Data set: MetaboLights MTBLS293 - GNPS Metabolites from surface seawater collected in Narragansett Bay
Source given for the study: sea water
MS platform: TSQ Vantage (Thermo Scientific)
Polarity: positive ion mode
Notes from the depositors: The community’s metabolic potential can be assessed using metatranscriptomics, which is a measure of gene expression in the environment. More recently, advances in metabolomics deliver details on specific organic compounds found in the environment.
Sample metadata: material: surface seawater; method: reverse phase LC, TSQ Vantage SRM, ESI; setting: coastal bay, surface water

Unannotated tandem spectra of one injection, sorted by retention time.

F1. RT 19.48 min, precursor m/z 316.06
121.083/83 131.108/109 148.115/124 160.918/129 167.043/208 173.139/158 177.220/155 184.962/132
187.981/113 199.234/184 201.250/193 202.209/135 205.259/102 207.101/124 237.066/87 238.030/118
240.977/185 242.222/134 249.284/123 251.213/167 255.275/120 261.208/98 271.164/89 275.249/101
279.313/177 280.235/564 297.233/509 298.122/999

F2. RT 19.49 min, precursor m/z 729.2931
213.180/16 281.008/332 289.249/14 299.170/115 367.137/624 373.154/36 379.462/25 385.096/594
387.216/27 388.246/23 453.095/835 454.372/14 471.099/646 518.996/18 539.136/883 557.203/817
569.802/21 625.293/999 631.479/14 643.242/939 644.162/22 675.333/13 682.854/22 684.205/13
685.332/13 693.229/49 711.209/14 729.295/63

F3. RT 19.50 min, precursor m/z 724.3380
259.038/30 276.865/33 299.069/14 326.735/14 344.947/96 362.911/146 430.931/238 448.952/142
498.712/51 516.997/164 529.998/12 534.987/119 557.979/19 571.403/12 584.869/11 590.159/12
591.037/12 602.954/192 620.789/482 663.076/14 665.664/12 688.457/37 689.045/357 705.742/11
706.300/68 706.925/999

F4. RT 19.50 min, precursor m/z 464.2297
249.086/154 259.908/134 268.061/353 283.342/283 345.091/154 349.024/276 364.077/279 365.908/487
366.672/149 367.318/163 374.074/207 378.840/105 379.381/186 383.839/354 387.343/219 401.227/107
411.219/139 423.015/368 423.809/168 427.076/292 429.168/160 431.286/206 432.032/317 433.372/223
436.116/109 445.256/578 446.195/999 455.718/341

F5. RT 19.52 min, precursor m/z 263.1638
84.956/23 106.985/21 120.945/33 131.001/43 133.103/50 135.021/89 142.949/56 144.955/23
147.082/97 149.004/156 157.013/18 158.997/170 160.986/174 163.128/27 171.101/21 177.070/190
179.024/82 183.087/23 184.988/38 199.088/125 203.100/26 207.172/23 209.099/80 217.107/147
221.079/27 227.037/542 235.187/25 245.087/999

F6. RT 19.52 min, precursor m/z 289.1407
150.921/25 157.101/17 159.073/22 161.169/26 168.887/37 173.042/27 183.102/14 186.787/18
191.026/20 201.196/19 205.179/36 206.986/16 209.063/25 211.164/25 213.123/40 214.978/21
227.121/29 229.006/34 231.178/35 242.796/63 243.304/22 245.087/63 247.133/96 247.916/70
252.988/56 261.200/25 271.114/999 275.009/15

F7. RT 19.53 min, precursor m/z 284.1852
134.086/50 134.827/134 150.037/33 155.051/43 169.156/36 178.198/41 185.173/32 197.076/47
212.188/90 213.825/48 220.959/47 223.233/90 225.085/80 228.200/64 238.998/47 240.289/40
241.996/219 243.233/29 248.143/70 251.025/111 252.249/459 256.242/84 263.184/29 264.147/49
265.307/82 266.113/999 267.144/933 275.128/78

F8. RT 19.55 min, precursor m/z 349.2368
145.121/23 157.188/19 159.198/50 161.035/26 163.152/25 169.046/23 171.139/23 173.037/158
175.000/21 182.964/21 185.023/20 186.972/22 189.128/22 195.178/20 197.099/28 213.242/18
215.145/92 229.164/99 239.139/357 257.129/679 263.012/20 275.196/45 281.167/23 291.096/19
299.106/78 313.159/37 317.196/66 331.156/999

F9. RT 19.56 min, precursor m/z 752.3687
259.174/143 326.905/343 344.967/691 363.085/526 390.062/142 403.249/104 412.357/102 412.898/90
431.031/420 445.280/76 449.039/477 516.978/176 535.017/514 555.251/77 572.470/127 590.247/71
596.370/244 602.824/88 620.895/66 654.240/999 669.616/75 672.093/162 678.283/96 693.444/167
706.684/122 707.459/121 720.434/122 734.266/118

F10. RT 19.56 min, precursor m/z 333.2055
108.933/26 113.006/16 155.052/163 159.038/17 179.134/25 189.144/17 201.259/25 213.154/25
215.198/33 219.150/23 221.098/24 223.082/25 231.056/17 234.899/26 237.260/18 241.177/38
244.927/28 251.130/41 252.066/44 260.809/25 269.263/18 279.238/33 287.172/41 297.147/190
301.176/22 303.125/87 312.137/20 315.129/999

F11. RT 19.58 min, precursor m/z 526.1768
197.127/97 230.197/80 277.789/170 316.984/378 325.247/116 355.372/165 372.029/96 373.333/30
379.003/417 390.376/62 401.254/624 427.055/113 463.083/37 464.869/379 465.383/351 479.879/348
485.075/999 490.115/205 490.845/216 494.452/131 497.150/157 499.474/100 507.068/534 507.919/672
509.025/318 517.045/910

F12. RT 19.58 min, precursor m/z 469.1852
159.155/94 215.247/415 217.011/95 233.215/201 239.194/203 245.263/117 256.954/214 265.058/101
274.971/90 281.105/145 287.203/97 307.094/481 323.267/206 335.341/157 349.096/98 366.068/87
371.328/533 389.269/539 393.377/110 405.284/190 415.336/640 422.963/189 431.288/544 432.194/311
433.248/425 436.289/96 450.379/380 451.163/999

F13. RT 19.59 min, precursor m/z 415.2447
119.126/237 144.995/33 191.111/38 217.049/49 221.116/72 245.067/437 255.221/35 257.039/47
285.193/100 288.018/38 295.180/102 299.230/436 317.145/493 318.115/37 327.117/38 333.214/39
345.206/859 355.430/44 357.319/41 365.227/170 369.212/33 371.185/77 379.266/141 383.329/300
385.190/349 387.312/46 396.402/103 397.211/999

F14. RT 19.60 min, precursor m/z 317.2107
144.905/19 171.128/19 183.092/23 185.193/36 187.120/49 189.062/40 197.085/30 199.252/21
201.007/29 203.018/47 204.989/37 207.043/26 209.134/39 213.073/23 215.168/50 221.160/19
225.129/38 227.095/43 229.083/94 242.990/43 245.094/80 247.254/26 253.232/67 257.200/22
263.138/171 271.154/61 281.185/325 299.175/999

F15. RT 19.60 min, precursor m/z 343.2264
139.049/41 182.985/49 195.063/37 197.008/34 201.090/31 209.168/32 211.103/129 213.091/93
219.103/56 223.107/41 225.168/48 227.114/59 229.120/82 230.997/92 237.114/60 241.144/40
247.109/34 251.140/32 255.175/113 265.178/73 269.165/32 273.078/62 279.154/38 283.092/32
289.198/129 297.273/38 307.161/304 325.187/999

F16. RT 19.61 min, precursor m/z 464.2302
175.219/119 199.162/145 232.113/215 282.293/417 283.135/126 301.323/165 309.386/127 314.661/144
321.220/144 357.086/111 363.204/112 382.197/333 384.234/189 387.131/597 389.200/566 397.345/165
398.808/185 401.033/169 418.188/152 418.823/127 429.176/999 433.206/441 435.183/230 442.077/306
446.173/331 446.964/948 447.787/208 455.309/201

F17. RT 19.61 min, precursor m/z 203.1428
83.033/41 90.872/50 93.056/50 95.010/46 105.047/37 107.025/67 108.944/54 116.983/47
119.027/128 120.960/83 123.063/67 125.123/31 128.905/178 130.979/73 132.969/117 135.057/58
143.093/270 145.042/124 147.128/219 149.156/47 157.105/148 159.095/168 161.015/294 170.872/22
173.086/46 175.043/348 185.085/999 193.801/27

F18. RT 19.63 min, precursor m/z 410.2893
170.917/47 200.996/45 209.202/83 226.962/177 231.097/67 245.025/76 259.123/86 273.192/50
276.871/53 289.143/40 300.130/56 307.075/98 325.371/670 327.087/43 342.355/44 343.119/999
344.773/73 347.126/60 357.077/112 364.269/50 365.078/68 374.204/196 375.188/177 385.208/42
391.733/60 392.337/148 393.104/133 401.280/41

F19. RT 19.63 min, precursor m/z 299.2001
128.906/58 131.022/67 143.074/46 145.084/68 157.097/66 159.054/58 169.093/49 171.032/107
183.065/67 185.100/142 197.082/102 199.054/170 201.024/47 207.136/67 211.207/92 215.030/64
221.169/61 225.258/99 229.121/63 235.105/53 237.137/68 239.120/292 243.102/79 253.162/184
257.099/83 263.159/574 271.134/88 281.136/999

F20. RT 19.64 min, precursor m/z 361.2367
169.018/17 185.097/19 189.164/21 197.070/21 205.195/18 207.143/18 211.149/28 217.123/18
219.257/31 221.191/20 223.212/19 241.085/27 245.176/50 265.092/18 267.334/22 279.156/41
283.111/19 285.091/29 287.042/24 289.249/61 301.277/20 303.104/39 307.192/119 316.116/66
319.858/19 325.236/462 331.352/19 343.147/999

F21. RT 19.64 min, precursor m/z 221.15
82.975/42 94.922/109 107.032/59 109.102/52 117.142/64 119.137/176 121.078/48 129.051/46
130.946/52 133.029/80 137.095/229 139.063/61 143.147/45 145.104/46 146.981/124 151.069/81
154.999/97 159.111/125 161.094/209 165.055/82 175.083/430 177.018/71 179.172/65 185.140/402
189.088/59 192.954/170 200.160/125 203.087/999

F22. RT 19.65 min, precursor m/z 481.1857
285.148/150 295.249/183 325.330/88 327.047/122 333.319/120 346.002/77 354.213/234 369.116/60
383.213/999 392.329/86 399.281/62 400.187/109 401.303/363 402.394/86 403.279/152 417.009/265
418.251/67 421.029/119 423.011/59 427.919/85 435.281/395 437.080/68 445.364/113 449.375/251
451.310/69 462.098/238 462.652/70 463.255/269

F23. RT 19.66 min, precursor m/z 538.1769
197.001/149 238.996/154 274.234/265 277.311/352 294.987/232 338.172/446 341.326/414 369.394/317
372.215/167 376.111/351 383.127/243 408.159/308 418.851/462 443.365/214 446.386/455 455.002/280
475.128/501 485.099/475 487.113/484 488.290/162 492.863/319 494.913/572 497.059/320 503.047/962
507.807/459 519.328/823 520.211/999 520.986/303

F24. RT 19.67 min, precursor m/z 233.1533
80.887/142 109.038/47 117.015/119 119.110/92 121.015/67 123.109/41 129.159/40 131.019/191
135.074/164 145.092/144 147.100/76 149.047/106 151.029/88 154.968/69 157.158/75 159.016/76
162.865/76 173.066/201 176.977/42 187.081/289 189.092/93 191.001/999 197.012/222 201.022/115
205.172/49 211.898/39 215.085/865 215.985/42

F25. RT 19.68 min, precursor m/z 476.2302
231.201/212 246.058/186 247.035/400 249.066/157 315.237/148 331.021/352 335.081/146 350.365/149
352.089/170 355.403/156 360.803/290 363.009/381 369.430/145 379.002/157 379.749/380 380.706/276
385.377/280 392.258/184 395.882/168 397.053/999 419.114/224 427.224/293 431.277/830 441.256/364
458.127/383 458.828/597 459.351/888 468.573/317

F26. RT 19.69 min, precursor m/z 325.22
159.166/63 168.994/63 171.035/65 173.009/58 185.024/68 197.127/149 199.144/67 211.128/215
213.131/88 219.120/68 223.133/120 225.105/78 233.084/154 237.093/97 239.095/85 243.154/76
251.166/146 255.107/98 257.213/54 263.244/94 265.152/299 268.144/250 269.096/966 279.255/213
283.222/65 289.146/405 291.170/169 307.143/999

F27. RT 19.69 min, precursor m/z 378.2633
145.089/70 174.076/27 199.090/31 201.155/80 207.165/40 216.974/31 225.008/27 233.100/33
243.163/29 261.201/26 262.959/60 279.148/29 285.248/34 288.828/62 297.344/37 307.147/36
315.294/26 320.321/34 324.176/31 325.159/296 332.267/40 341.398/23 343.119/587 346.281/21
348.307/38 359.442/32 360.159/169 361.072/999

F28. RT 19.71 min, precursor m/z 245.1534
116.914/87 120.896/34 128.995/30 131.013/117 133.057/19 135.035/28 141.084/19 143.110/77
145.002/47 147.134/34 157.088/37 159.111/60 161.102/52 167.057/53 171.182/49 173.135/18
177.046/26 181.057/75 183.089/92 185.069/405 187.052/31 197.083/19 199.092/231 201.058/23
203.041/95 209.128/461 217.029/73 227.102/999

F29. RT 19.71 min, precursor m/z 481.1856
139.067/181 152.817/173 232.998/329 281.080/105 319.366/229 326.238/103 359.261/200 366.151/164
372.302/152 375.134/165 382.443/195 383.213/149 384.183/999 401.134/479 402.319/965 403.049/402
406.220/514 411.454/252 418.322/203 421.900/216 435.022/265 443.477/169 445.975/264 449.485/212
461.076/124 463.098/488 464.101/272 465.307/131

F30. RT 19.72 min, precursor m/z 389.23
128.920/31 149.120/61 161.156/51 168.850/55 175.078/32 218.943/54 225.079/34 261.234/67
269.310/43 273.316/40 276.125/106 279.257/185 291.222/314 315.339/60 317.152/41 319.092/999
324.100/62 329.345/114 331.377/36 337.283/50 339.221/30 343.152/103 344.248/54 347.939/34
353.097/62 357.207/109 359.184/91 371.247/587
